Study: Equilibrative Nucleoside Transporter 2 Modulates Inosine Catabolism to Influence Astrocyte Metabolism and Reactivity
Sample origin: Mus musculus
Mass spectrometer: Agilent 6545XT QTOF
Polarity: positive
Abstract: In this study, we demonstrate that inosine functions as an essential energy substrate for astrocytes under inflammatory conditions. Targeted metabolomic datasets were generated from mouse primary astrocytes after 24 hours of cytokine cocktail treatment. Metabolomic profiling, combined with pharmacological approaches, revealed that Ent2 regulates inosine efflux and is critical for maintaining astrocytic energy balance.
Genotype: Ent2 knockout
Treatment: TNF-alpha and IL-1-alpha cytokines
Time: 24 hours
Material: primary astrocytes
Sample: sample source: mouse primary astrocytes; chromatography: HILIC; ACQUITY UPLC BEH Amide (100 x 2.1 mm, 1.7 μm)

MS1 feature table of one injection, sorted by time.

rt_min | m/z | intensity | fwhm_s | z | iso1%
8.88 | 108.080 | 3.1e2 | 10 | - | -
8.89 | 128.106 | 3.7e2 | 7 | - | -
8.90 | 114.091 | 3.8e2 | 14 | - | -
8.90 | 105.103 | 7.3e2 | 13 | - | -
8.92 | 901.928 | 6.0e2 | 18 | - | -
8.92 | 992.020 | 5.5e2 | 40 | - | -
8.92 | 205.035 | 3.4e2 | 8 | - | -
8.94 | 992.220 | 5.1e2 | 13 | - | -
8.94 | 991.817 | 3.2e2 | 5 | - | -
8.95 | 902.020 | 6.9e2 | 10 | - | -
8.95 | 128.126 | 3.6e2 | 14 | - | -
8.95 | 157.134 | 6.5e2 | 13 | - | -
8.98 | 112.076 | 3.2e2 | 7 | - | -
8.99 | 707.261 | 6.1e2 | 16 | - | -
8.99 | 991.919 | 4.8e2 | 30 | - | -
8.99 | 79.054 | 3.3e2 | 6 | - | -
9.00 | 263.145 | 1.0e3 | 21 | - | -
9.00 | 275.207 | 1.1e3 | 9 | - | -
9.00 | 901.836 | 6.2e2 | 21 | - | -
9.01 | 686.282 | 6.6e2 | 15 | - | -
9.01 | 90.110 | 3.7e2 | 11 | - | -
9.02 | 902.201 | 3.2e2 | 5 | - | -
9.03 | 111.080 | 4.3e2 | 6 | - | -
9.03 | 177.094 | 3.6e2 | 7 | - | -
9.04 | 121.101 | 4.4e2 | 67 | - | -
9.04 | 84.045 | 3.4e2 | 5 | - | -
9.05 | 115.076 | 4.3e2 | 3 | - | -
9.05 | 86.060 | 1.1e3 | 78 | - | -
9.05 | 901.745 | 4.4e2 | 9 | - | -
9.06 | 511.199 | 4.1e2 | 18 | - | -
9.07 | 128.070 | 3.5e2 | 6 | - | -
9.07 | 155.070 | 2.9e2 | 5 | - | -
9.08 | 400.648 | 4.5e2 | 14 | - | -
9.08 | 130.160 | 3.4e2 | 2 | - | -
9.09 | 109.064 | 3.9e2 | 14 | - | -
9.10 | 172.181 | 2.8e2 | 4 | - | -
9.12 | 115.076 | 3.8e2 | 2 | - | -
9.12 | 79.054 | 3.3e2 | 3 | - | -
9.13 | 991.920 | 3.8e2 | 5 | - | -
9.13 | 165.054 | 3.1e2 | 5 | - | -
9.14 | 375.098 | 3.4e2 | 31 | - | -
9.14 | 183.101 | 3.0e2 | 3 | - | -
9.14 | 827.017 | 2.8e2 | 4 | - | -
9.15 | 111.080 | 4.7e2 | 4 | - | -
9.15 | 399.346 | 2.6e2 | 3 | - | -
9.16 | 1113.095 | 2.9e2 | 4 | - | -
9.17 | 153.091 | 3.3e2 | 8 | - | -
9.18 | 1116.549 | 2.9e2 | 3 | - | -
9.19 | 130.159 | 2.6e2 | 5 | - | -
9.20 | 1110.374 | 3.2e2 | 8 | - | -
9.23 | 128.070 | 2.6e2 | 2 | - | -
9.24 | 551.327 | 4.9e2 | 19 | - | -
9.25 | 109.064 | 3.8e2 | 17 | - | -
9.26 | 375.097 | 3.7e2 | 6 | - | -
9.28 | 103.955 | 4.6e2 | 17 | - | -
9.29 | 252.163 | 1.2e3 | 8 | 2 | 23
9.29 | 138.951 | 3.7e2 | 7 | - | -
9.29 | 124.076 | 3.3e2 | 3 | - | -
9.31 | 421.328 | 2.8e2 | 7 | - | -
9.32 | 1116.455 | 3.5e2 | 7 | - | -
9.33 | 902.020 | 3.5e2 | 3 | - | -
9.33 | 156.147 | 2.8e2 | 5 | - | -
9.34 | 225.131 | 6.2e2 | 249 | - | -
9.34 | 1114.273 | 3.2e2 | 3 | - | -
9.34 | 902.109 | 3.1e2 | 3 | - | -
9.35 | 109.101 | 4.0e2 | 40 | - | -
9.35 | 156.961 | 3.6e2 | 19 | - | -
9.38 | 330.232 | 1.1e3 | 48 | - | -
9.38 | 545.078 | 3.3e2 | 4 | - | -
9.39 | 128.070 | 3.3e2 | 6 | - | -
9.39 | 195.121 | 2.5e2 | 2 | - | -
9.39 | 1112.818 | 2.4e2 | 5 | - | -
9.40 | 127.074 | 3.0e2 | 5 | - | -
9.40 | 137.097 | 3.2e2 | 3 | - | -
9.40 | 125.071 | 2.8e2 | 6 | - | -
9.40 | 128.125 | 2.6e2 | 5 | - | -
9.42 | 184.073 | 5.0e2 | 113 | - | -
9.42 | 99.099 | 3.7e2 | 10 | - | -
9.42 | 124.076 | 2.8e2 | 8 | - | -
9.43 | 139.075 | 3.8e2 | 9 | - | -
9.45 | 1118.091 | 3.1e2 | 2 | - | -
9.45 | 142.142 | 2.8e2 | 8 | - | -
9.47 | 156.961 | 4.2e2 | 23 | - | -
9.49 | 411.674 | 3.3e2 | 3 | - | -
9.49 | 137.097 | 2.6e2 | 4 | - | -
9.50 | 111.080 | 4.0e2 | 7 | - | -
9.52 | 127.074 | 3.0e2 | 6 | - | -
9.53 | 128.070 | 2.7e2 | 12 | - | -
9.55 | 84.045 | 4.4e2 | 5 | - | -
9.55 | 138.951 | 3.1e2 | 4 | - | -
9.56 | 100.075 | 3.2e2 | 4 | - | -
9.57 | 128.125 | 2.6e2 | 4 | - | -
9.60 | 137.097 | 3.0e2 | 2 | - | -
9.60 | 210.196 | 2.5e2 | 3 | - | -
9.62 | 130.142 | 3.4e2 | 9 | - | -
9.65 | 82.914 | 5.5e2 | 312 | - | -
9.66 | 320.873 | 3.0e2 | 6 | - | -
9.67 | 109.065 | 4.2e2 | 12 | - | -
9.68 | 140.126 | 2.9e2 | 7 | - | -
9.70 | 100.075 | 2.8e2 | 4 | - | -
9.72 | 104.106 | 4.6e2 | 47 | - | -
9.72 | 205.035 | 4.3e2 | 142 | - | -
9.73 | 375.097 | 3.4e2 | 15 | - | -
9.75 | 128.126 | 2.8e2 | 4 | - | -
9.77 | 84.045 | 4.2e2 | 9 | - | -
9.77 | 128.070 | 3.4e2 | 3 | - | -
9.78 | 165.054 | 2.4e2 | 4 | - | -
9.79 | 99.099 | 3.6e2 | 20 | - | -
9.79 | 125.071 | 2.7e2 | 4 | - | -
9.81 | 155.069 | 3.8e2 | 12 | - | -
9.81 | 130.141 | 3.1e2 | 9 | - | -
9.82 | 103.955 | 4.2e2 | 47 | - | -
9.83 | 122.096 | 3.0e2 | 3 | - | -
9.84 | 139.075 | 3.4e2 | 5 | - | -
9.84 | 79.054 | 3.0e2 | 8 | - | -
9.84 | 55.054 | 4.9e2 | 21 | - | -
9.85 | 153.138 | 3.7e2 | 19 | - | -
9.85 | 130.159 | 3.0e2 | 12 | - | -
9.86 | 125.071 | 3.3e2 | 4 | - | -
9.86 | 250.986 | 2.9e2 | 15 | - | -
9.88 | 421.328 | 3.0e2 | 9 | - | -
9.89 | 101.060 | 4.5e2 | 78 | - | -
9.90 | 235.060 | 5.4e2 | 159 | - | -
9.90 | 127.074 | 3.8e2 | 18 | - | -
9.90 | 413.264 | 2.8e2 | 9 | - | -
9.91 | 136.062 | 3.9e2 | 26 | - | -
9.92 | 128.070 | 3.4e2 | 8 | - | -
9.96 | 77.038 | 5.7e2 | 99 | - | -
9.97 | 73.085 | 3.8e2 | 49 | - | -
9.97 | 142.142 | 3.1e2 | 7 | - | -
9.98 | 121.064 | 3.1e2 | 5 | - | -
9.99 | 84.045 | 3.8e2 | 4 | - | -
9.99 | 79.054 | 3.6e2 | 11 | - | -
10.03 | 138.951 | 2.8e2 | 5 | - | -
10.07 | 375.098 | 3.0e2 | 5 | - | -
10.09 | 111.044 | 3.7e2 | 4 | - | -
10.11 | 153.091 | 3.2e2 | 15 | - | -
10.12 | 129.101 | 2.9e2 | 5 | - | -
10.14 | 130.160 | 3.5e2 | 4 | - | -
10.14 | 99.099 | 3.2e2 | 14 | - | -
10.14 | 138.066 | 3.1e2 | 6 | - | -
10.15 | 212.095 | 5.5e2 | 137 | - | -
10.17 | 137.096 | 2.7e2 | 7 | - | -
10.18 | 243.218 | 1.3e3 | 29 | - | -
10.19 | 122.096 | 3.0e2 | 8 | - | -
10.19 | 79.054 | 2.9e2 | 3 | - | -
10.19 | 153.138 | 3.2e2 | 16 | - | -
10.21 | 130.159 | 3.3e2 | 5 | - | -
10.22 | 165.054 | 3.1e2 | 4 | - | -
10.23 | 155.069 | 3.7e2 | 7 | - | -
10.24 | 320.873 | 2.8e2 | 3 | - | -
10.25 | 55.054 | 4.7e2 | 33 | - | -
10.25 | 130.141 | 4.1e2 | 14 | - | -
10.25 | 100.076 | 4.0e2 | 4 | - | -
10.25 | 125.071 | 3.1e2 | 5 | - | -
10.26 | 153.091 | 3.3e2 | 10 | - | -
10.29 | 115.076 | 4.5e2 | 96 | - | -
10.30 | 127.075 | 4.4e2 | 42 | - | -
10.31 | 156.961 | 4.4e2 | 37 | - | -
10.33 | 124.076 | 3.4e2 | 6 | - | -
10.35 | 111.080 | 4.8e2 | 8 | - | -
10.35 | 109.064 | 3.8e2 | 3 | - | -
10.35 | 138.066 | 3.6e2 | 8 | - | -
10.36 | 152.070 | 2.8e2 | 6 | - | -
10.37 | 203.222 | 3.7e2 | 13 | - | -
10.39 | 137.097 | 2.6e2 | 3 | - | -
10.40 | 84.045 | 3.0e2 | 6 | - | -
10.41 | 111.044 | 3.1e2 | 8 | - | -
10.41 | 128.070 | 2.6e2 | 4 | - | -
10.42 | 101.060 | 4.9e2 | 33 | - | -
10.42 | 104.106 | 4.0e2 | 69 | - | -
10.44 | 250.986 | 2.9e2 | 7 | - | -
10.45 | 125.071 | 2.5e2 | 3 | - | -
10.46 | 155.070 | 4.2e2 | 12 | - | -
10.46 | 119.087 | 2.3e2 | 5 | - | -
10.51 | 109.065 | 3.6e2 | 6 | - | -
10.51 | 130.159 | 3.4e2 | 31 | - | -
10.51 | 136.062 | 2.6e2 | 3 | - | -
10.52 | 100.075 | 3.0e2 | 5 | - | -
10.55 | 359.123 | 5.9e2 | 160 | - | -
10.57 | 147.169 | 2.5e2 | 8 | - | -
10.57 | 320.873 | 2.5e2 | 4 | - | -
10.60 | 184.073 | 3.8e2 | 16 | - | -
10.61 | 103.955 | 4.2e2 | 34 | - | -
10.63 | 130.142 | 4.0e2 | 15 | - | -
10.63 | 119.087 | 2.7e2 | 6 | - | -
10.64 | 421.328 | 3.9e2 | 39 | - | -
10.66 | 128.070 | 3.0e2 | 8 | - | -
10.67 | 165.054 | 2.7e2 | 4 | - | -
10.69 | 130.142 | 3.0e2 | 2 | - | -
10.69 | 103.086 | 3.5e2 | 11 | - | -
10.69 | 84.045 | 3.3e2 | 7 | - | -
10.69 | 79.054 | 2.6e2 | 4 | - | -
10.70 | 73.085 | 3.4e2 | 9 | - | -
10.74 | 100.075 | 2.8e2 | 6 | - | -
10.74 | 111.080 | 4.5e2 | 10 | - | -
10.74 | 136.062 | 4.2e2 | 11 | - | -
10.74 | 421.328 | 3.5e2 | 8 | - | -
10.75 | 82.997 | 2.7e2 | 4 | - | -
10.77 | 137.097 | 3.0e2 | 21 | - | -
10.78 | 143.154 | 3.6e2 | 15 | - | -
10.78 | 152.070 | 2.6e2 | 3 | - | -
10.79 | 250.987 | 4.6e2 | 17 | - | -
10.79 | 153.091 | 3.5e2 | 27 | - | -
10.80 | 183.101 | 2.8e2 | 4 | - | -
10.82 | 139.075 | 3.8e2 | 35 | - | -
10.82 | 127.075 | 3.2e2 | 20 | - | -
10.83 | 125.071 | 2.8e2 | 2 | - | -
10.85 | 101.060 | 3.8e2 | 12 | - | -
10.86 | 78.985 | 9.5e2 | 187 | - | -
10.87 | 180.998 | 5.1e2 | 182 | - | -
10.87 | 128.070 | 2.8e2 | 6 | - | -
10.89 | 122.096 | 2.7e2 | 4 | - | -
10.91 | 156.961 | 4.1e2 | 51 | - | -
10.91 | 137.097 | 3.1e2 | 9 | - | -
10.92 | 281.048 | 6.3e2 | 148 | - | -
10.92 | 73.085 | 3.0e2 | 3 | - | -
10.92 | 129.101 | 2.6e2 | 3 | - | -
10.93 | 136.062 | 2.8e2 | 4 | - | -
10.95 | 55.054 | 4.8e2 | 33 | - | -
10.95 | 184.072 | 2.8e2 | 5 | - | -
10.97 | 103.955 | 4.0e2 | 16 | - | -
10.98 | 109.064 | 4.6e2 | 12 | - | -
11.01 | 138.951 | 3.1e2 | 6 | - | -
11.01 | 73.085 | 2.5e2 | 4 | - | -
11.08 | 130.142 | 3.9e2 | 28 | - | -
11.08 | 128.070 | 3.1e2 | 5 | - | -
11.09 | 153.138 | 3.5e2 | 9 | - | -
11.12 | 413.264 | 3.0e2 | 4 | - | -
11.13 | 250.987 | 3.8e2 | 14 | - | -
11.13 | 136.062 | 3.7e2 | 12 | - | -
11.13 | 125.071 | 2.4e2 | 2 | - | -
11.15 | 103.086 | 4.2e2 | 18 | - | -
11.16 | 195.137 | 2.5e2 | 4 | - | -
11.17 | 55.054 | 3.4e2 | 3 | - | -
11.17 | 436.111 | 3.1e2 | 4 | - | -
11.17 | 153.091 | 3.0e2 | 18 | - | -
11.21 | 165.054 | 2.6e2 | 5 | - | -
11.22 | 109.064 | 3.6e2 | 6 | - | -
11.23 | 107.086 | 2.6e2 | 6 | - | -
11.23 | 84.045 | 3.7e2 | 24 | - | -
11.23 | 122.096 | 3.3e2 | 4 | - | -
11.25 | 438.099 | 3.3e2 | 5 | - | -
11.26 | 128.070 | 3.5e2 | 4 | - | -
11.32 | 79.054 | 3.7e2 | 33 | - | -
11.32 | 130.141 | 3.3e2 | 6 | - | -
11.32 | 137.096 | 3.2e2 | 21 | - | -
11.35 | 391.283 | 3.5e2 | 5 | - | -
11.37 | 109.064 | 4.1e2 | 12 | - | -
11.37 | 251.981 | 2.6e2 | 3 | - | -
11.39 | 413.265 | 4.7e2 | 63 | - | -
11.39 | 77.038 | 4.7e2 | 111 | - | -
11.40 | 425.362 | 4.9e2 | 33 | - | -
11.41 | 149.023 | 7.0e2 | 107 | - | -
11.41 | 399.346 | 6.5e2 | 62 | - | -
11.41 | 91.054 | 5.0e2 | 280 | - | -
11.43 | 55.054 | 3.4e2 | 15 | - | -
11.43 | 70.065 | 4.1e2 | 7 | - | -
11.44 | 447.343 | 5.5e2 | 36 | - | -
11.44 | 128.071 | 2.6e2 | 4 | - | -
11.46 | 143.154 | 2.4e2 | 6 | - | -
11.47 | 104.071 | 1.4e3 | 248 | - | -
11.47 | 463.316 | 3.1e2 | 11 | - | -
11.47 | 251.981 | 2.8e2 | 5 | - | -
11.48 | 112.076 | 3.1e2 | 5 | - | -
11.48 | 111.044 | 2.8e2 | 10 | - | -
11.49 | 449.358 | 3.9e2 | 28 | - | -
11.49 | 84.045 | 3.6e2 | 3 | - | -
11.50 | 155.069 | 4.1e2 | 31 | - | -
11.50 | 205.035 | 2.7e2 | 4 | - | -
11.51 | 619.180 | 3.7e2 | 12 | - | -
11.51 | 137.097 | 3.5e2 | 7 | - | -
11.52 | 437.097 | 1.2e3 | 78 | - | -
11.53 | 124.076 | 3.9e2 | 7 | - | -
11.53 | 152.070 | 3.4e2 | 17 | - | -
11.55 | 139.075 | 3.7e2 | 20 | - | -
11.59 | 139.050 | 5.6e2 | 167 | - | -
11.59 | 183.102 | 2.6e2 | 5 | - | -
11.61 | 119.086 | 3.4e2 | 9 | - | -
11.61 | 195.138 | 3.0e2 | 7 | - | -
11.62 | 619.179 | 3.4e2 | 30 | - | -
11.62 | 108.044 | 3.4e2 | 21 | - | -
11.62 | 107.086 | 3.2e2 | 16 | - | -
11.63 | 55.054 | 3.3e2 | 7 | - | -
11.63 | 100.075 | 2.8e2 | 3 | - | -
11.66 | 79.054 | 3.0e2 | 5 | - | -
11.68 | 111.080 | 5.1e2 | 3 | - | -
11.68 | 436.112 | 3.8e2 | 50 | - | -
11.68 | 141.090 | 2.9e2 | 3 | - | -
11.71 | 183.101 | 2.7e2 | 4 | - | -
11.72 | 680.478 | 4.5e2 | 18 | - | -
11.72 | 663.451 | 4.5e2 | 20 | - | -
11.72 | 181.123 | 2.9e2 | 8 | - | -
11.73 | 125.071 | 4.1e2 | 42 | - | -
11.73 | 107.086 | 3.6e2 | 10 | - | -
11.73 | 237.194 | 2.8e2 | 11 | - | -
11.74 | 124.076 | 3.8e2 | 3 | - | -
11.76 | 132.076 | 3.8e2 | 3 | - | -
11.77 | 304.898 | 6.5e2 | 131 | - | -
11.78 | 251.981 | 2.7e2 | 11 | - | -
11.80 | 108.044 | 3.5e2 | 12 | - | -
11.80 | 195.138 | 3.0e2 | 2 | - | -
11.81 | 212.095 | 2.4e2 | 3 | - | -
11.82 | 100.076 | 2.8e2 | 8 | - | -
11.83 | 79.054 | 3.9e2 | 6 | - | -
11.83 | 359.123 | 3.2e2 | 6 | - | -
11.86 | 122.096 | 3.9e2 | 49 | - | -
11.86 | 183.101 | 2.7e2 | 11 | - | -
11.87 | 119.086 | 4.0e2 | 7 | - | -
11.87 | 203.222 | 2.6e2 | 4 | - | -
11.88 | 104.106 | 4.4e2 | 56 | - | -
11.88 | 123.116 | 3.4e2 | 11 | - | -
11.88 | 112.076 | 3.2e2 | 2 | - | -
11.88 | 157.169 | 3.2e2 | 5 | - | -
11.92 | 111.044 | 3.9e2 | 3 | - | -
11.92 | 147.168 | 3.1e2 | 7 | - | -
11.93 | 758.218 | 4.1e2 | 20 | - | -
11.95 | 155.069 | 3.9e2 | 13 | - | -
11.95 | 438.099 | 2.8e2 | 3 | - | -
11.97 | 132.076 | 3.2e2 | 4 | - | -
11.98 | 107.086 | 3.4e2 | 9 | - | -
12.01 | 129.101 | 4.3e2 | 42 | - | -
12.01 | 425.361 | 3.2e2 | 18 | - | -
12.03 | 109.064 | 5.7e2 | 66 | - | -
12.03 | 123.116 | 3.3e2 | 16 | - | -
12.03 | 181.122 | 3.0e2 | 5 | - | -
12.05 | 108.044 | 3.5e2 | 18 | - | -
12.07 | 225.132 | 2.9e2 | 2 | - | -
12.08 | 155.107 | 2.6e2 | 4 | - | -
12.09 | 109.076 | 5.7e2 | 190 | - | -
12.09 | 111.044 | 3.2e2 | 4 | - | -
12.12 | 429.239 | 2.5e2 | 5 | - | -
12.13 | 619.179 | 3.2e2 | 7 | - | -
12.14 | 128.070 | 2.7e2 | 5 | - | -
12.15 | 119.086 | 3.0e2 | 8 | - | -
12.20 | 141.091 | 4.4e2 | 91 | - | -
12.20 | 111.044 | 3.5e2 | 4 | - | -
12.20 | 142.122 | 3.3e2 | 9 | - | -
12.21 | 425.361 | 3.7e2 | 2 | - | -
12.21 | 132.076 | 3.3e2 | 5 | - | -
12.22 | 55.054 | 3.9e2 | 34 | - | -
12.25 | 84.045 | 3.6e2 | 3 | - | -
12.25 | 203.222 | 2.8e2 | 9 | - | -
12.27 | 436.112 | 3.8e2 | 24 | - | -
12.27 | 122.096 | 3.7e2 | 5 | - | -
12.27 | 112.077 | 2.5e2 | 8 | - | -
12.28 | 413.265 | 3.8e2 | 19 | - | -
12.28 | 83.050 | 3.6e2 | 16 | - | -
12.29 | 132.076 | 4.7e2 | 49 | - | -
12.32 | 105.954 | 3.5e2 | 22 | - | -
12.35 | 320.873 | 4.4e2 | 67 | - | -
12.36 | 157.169 | 3.1e2 | 13 | - | -
12.37 | 153.091 | 4.8e2 | 138 | - | -
12.37 | 165.091 | 2.7e2 | 4 | - | -
12.37 | 124.076 | 4.2e2 | 5 | - | -
12.40 | 155.107 | 3.0e2 | 8 | - | -
12.41 | 85.065 | 3.3e2 | 19 | - | -
12.42 | 449.358 | 3.4e2 | 57 | - | -
12.42 | 619.180 | 3.0e2 | 12 | - | -
12.43 | 84.045 | 2.9e2 | 6 | - | -
12.44 | 123.116 | 3.7e2 | 17 | - | -
12.44 | 119.086 | 3.7e2 | 18 | - | -
12.45 | 329.157 | 2.7e2 | 13 | - | -
12.45 | 222.112 | 2.6e2 | 3 | - | -
12.46 | 155.070 | 3.5e2 | 15 | - | -
12.46 | 105.954 | 3.2e2 | 5 | - | -
12.47 | 125.096 | 3.4e2 | 7 | - | -
12.47 | 157.086 | 3.2e2 | 23 | - | -
12.48 | 110.096 | 3.3e2 | 13 | - | -
12.49 | 139.094 | 3.9e2 | 9 | - | -
12.52 | 109.101 | 6.4e2 | 76 | - | -
12.52 | 107.086 | 4.8e2 | 79 | - | -
12.52 | 117.110 | 2.7e2 | 6 | - | -
12.53 | 115.076 | 6.8e2 | 103 | - | -
12.53 | 421.328 | 6.1e2 | 107 | - | -
12.53 | 391.283 | 4.2e2 | 78 | - | -
12.54 | 156.139 | 8.0e2 | 94 | - | -
12.54 | 129.102 | 3.3e2 | 9 | - | -
12.56 | 250.986 | 4.6e2 | 98 | - | -
12.56 | 152.070 | 3.1e2 | 10 | - | -
12.56 | 329.157 | 3.0e2 | 6 | - | -
12.57 | 97.065 | 1.4e3 | 159 | - | -
12.57 | 202.105 | 5.3e2 | 97 | - | -
12.57 | 105.953 | 2.6e2 | 3 | - | -
12.57 | 110.096 | 3.2e2 | 5 | - | -
12.57 | 222.112 | 3.2e2 | 3 | - | -
12.58 | 169.085 | 7.2e2 | 105 | - | -
12.59 | 101.060 | 6.2e2 | 94 | - | -
12.59 | 85.065 | 3.8e2 | 13 | - | -
12.60 | 157.169 | 3.3e2 | 5 | - | -
12.61 | 619.179 | 2.9e2 | 4 | - | -
12.62 | 223.976 | 1.1e3 | 96 | - | -
12.62 | 195.138 | 4.5e2 | 113 | - | -
12.63 | 139.075 | 5.2e2 | 115 | - | -
12.65 | 413.264 | 3.4e2 | 4 | - | -
12.65 | 320.873 | 3.3e2 | 8 | - | -
12.65 | 211.133 | 3.1e2 | 3 | - | -
12.67 | 425.361 | 3.6e2 | 57 | - | -
12.67 | 222.112 | 3.0e2 | 4 | - | -
12.67 | 142.122 | 4.6e2 | 83 | - | -
